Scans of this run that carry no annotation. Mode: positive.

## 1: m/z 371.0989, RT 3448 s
• 116.967 -> 15
• 118.983 -> 2
• 159.014 -> 3
• 192.896 -> 3
• 195.035 -> 100
• 266.997 -> 4
• 268.948 -> 8
• 285.008 -> 27
• 310.995 -> 10
• 329.005 -> 11
• 353.041 -> 5
• 355.067 -> 28

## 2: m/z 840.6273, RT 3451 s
• 183.987 -> 84
• 184.989 -> 20
• 185.999 -> 3
• 556.346 -> 3
• 655.628 -> 100
• 656.509 -> 3
• 780.733 -> 4
• 781.721 -> 5
• 782.645 -> 5
• 793.576 -> 2
• 840.629 -> 22

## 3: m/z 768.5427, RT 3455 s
• 184.034 -> 3
• 627.625 -> 100
• 628.229 -> 5
• 708.672 -> 5
• 709.621 -> 44
• 725.592 -> 35

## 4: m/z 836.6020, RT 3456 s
• 184.003 -> 18
• 651.609 -> 77
• 652.594 -> 11
• 653.606 -> 4
• 749.636 -> 2
• 775.684 -> 9
• 776.640 -> 100
• 777.594 -> 35

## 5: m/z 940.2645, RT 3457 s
• 281.027 -> 30
• 356.161 -> 24
• 372.083 -> 22
• 373.059 -> 19
• 429.133 -> 30
• 431.119 -> 18
• 447.214 -> 23
• 782.723 -> 38
• 794.029 -> 19
• 834.772 -> 15
• 852.039 -> 22
• 853.042 -> 22
• 853.679 -> 44
• 879.834 -> 18
• 880.632 -> 37
• 881.699 -> 30
• 894.193 -> 16
• 905.153 -> 17
• 912.560 -> 17
• 921.933 -> 100
• 922.931 -> 69
• 923.875 -> 17

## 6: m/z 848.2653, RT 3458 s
• 184.024 -> 27
• 266.992 -> 8
• 281.121 -> 9
• 341.064 -> 9
• 355.073 -> 21
• 356.093 -> 16
• 371.125 -> 31
• 372.127 -> 22
• 429.087 -> 12
• 430.133 -> 13
• 445.186 -> 23
• 446.115 -> 20
• 520.254 -> 8
• 666.715 -> 8
• 707.699 -> 24
• 708.694 -> 32
• 788.780 -> 5
• 789.677 -> 20
• 790.688 -> 100
• 803.927 -> 6
• 830.925 -> 8
• 831.808 -> 11

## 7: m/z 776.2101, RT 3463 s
• 120.965 -> 9
• 124.999 -> 3
• 146.981 -> 4
• 164.007 -> 9
• 184.072 -> 100
• 185.076 -> 12
• 237.078 -> 12
• 238.079 -> 3
• 239.074 -> 3
• 634.518 -> 3
• 635.530 -> 3
• 651.583 -> 9
• 652.594 -> 2
• 733.508 -> 4

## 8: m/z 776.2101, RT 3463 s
• 184.007 -> 43
• 185.008 -> 8
• 207.010 -> 6
• 237.045 -> 51
• 238.029 -> 17
• 239.044 -> 20
• 311.105 -> 6
• 313.081 -> 5
• 385.290 -> 42
• 386.324 -> 6
• 390.341 -> 7
• 392.270 -> 100
• 634.787 -> 11
• 635.612 -> 12
• 650.988 -> 5
• 651.651 -> 50
• 652.679 -> 21
• 653.678 -> 5
• 732.600 -> 45
• 733.593 -> 71
• 757.670 -> 4
• 758.632 -> 21

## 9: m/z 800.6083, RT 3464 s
• 183.998 -> 86
• 184.979 -> 2
• 414.326 -> 5
• 489.342 -> 2
• 507.386 -> 3
• 615.624 -> 2
• 657.674 -> 5
• 658.712 -> 5
• 659.658 -> 36
• 677.612 -> 9
• 740.701 -> 5
• 741.719 -> 6
• 742.620 -> 4
• 756.595 -> 11
• 757.613 -> 100
• 758.658 -> 3
• 781.842 -> 3
• 782.690 -> 6

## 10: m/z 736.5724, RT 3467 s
• 124.999 -> 3
• 184.072 -> 100
• 185.076 -> 26
• 186.077 -> 10
• 266.283 -> 7
• 294.314 -> 7

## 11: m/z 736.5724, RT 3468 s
• 184.033 -> 100
• 184.989 -> 31
• 185.998 -> 11
• 294.312 -> 3

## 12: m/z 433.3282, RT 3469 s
• 85.103 -> 32
• 99.049 -> 14
• 127.047 -> 60
• 141.089 -> 63
• 148.980 -> 20
• 166.933 -> 4
• 208.941 -> 4
• 210.980 -> 6
• 239.133 -> 4
• 275.087 -> 92
• 289.118 -> 100
• 293.171 -> 30
• 307.181 -> 19
• 318.999 -> 7
• 320.951 -> 58
• 322.894 -> 39
• 345.101 -> 5
• 377.144 -> 4
• 388.263 -> 4
• 415.367 -> 26
• 416.397 -> 6
• 424.028 -> 10

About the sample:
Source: Mus musculus
Acquired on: LTQ Orbitrap Velos Pro
Preparation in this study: Lung homogenized in ammonium bicarbonate; MPLEx chloroform/methanol extraction, lipid (organic) phase analysed by LC-MS/MS on LTQ Orbitrap Velos Pro, positive mode.
Material: lung
Method: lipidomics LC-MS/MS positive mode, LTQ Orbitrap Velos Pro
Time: 1 days
Study: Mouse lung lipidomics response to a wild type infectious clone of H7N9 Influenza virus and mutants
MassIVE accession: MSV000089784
